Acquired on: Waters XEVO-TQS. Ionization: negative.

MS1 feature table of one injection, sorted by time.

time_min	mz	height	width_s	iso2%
11.95	94.680	1.1e7	113	-
11.95	95.192	1.1e7	124	-
11.95	76.753	1.0e7	40	-
11.95	77.009	8.3e6	34	-
11.95	76.881	8.1e6	84	-
11.95	76.433	6.2e6	34	-
11.95	154.862	5.5e6	111	-
11.95	76.497	5.4e6	108	-
11.95	77.201	5.4e6	76	-
11.95	119.201	5.4e6	129	-
11.95	94.424	4.6e6	126	-
11.95	264.721	4.0e6	32	-
11.95	77.265	3.8e6	45	-
11.95	265.169	3.8e6	95	-
11.95	420.855	3.4e6	126	-
11.95	292.825	2.7e6	100	-
11.95	292.697	2.4e6	50	-
11.95	398.707	2.3e6	55	-
11.95	281.045	1.9e6	32	-
11.95	204.863	1.9e6	29	-
11.95	292.633	1.7e6	32	-
11.95	425.080	1.6e6	13	-
11.95	424.952	1.6e6	32	-
11.99	172.660	8.9e6	42	-
11.99	76.817	8.5e6	82	-
11.99	76.945	7.9e6	84	-
11.99	76.561	6.3e6	69	-
11.99	265.425	3.2e6	95	-
11.99	296.858	2.6e6	16	-
11.99	452.222	2.1e6	69	-
11.99	576.404	1.9e6	21	-
11.99	177.142	1.9e6	58	-
11.99	256.847	1.9e6	32	-
12.03	119.009	7.7e6	82	-
12.03	118.817	6.4e6	79	-
12.03	284.246	2.9e6	129	-
12.03	155.246	2.8e6	53	-
12.03	498.887	2.7e6	29	-
12.03	198.653	2.2e6	29	-
12.03	398.963	2.2e6	18	-
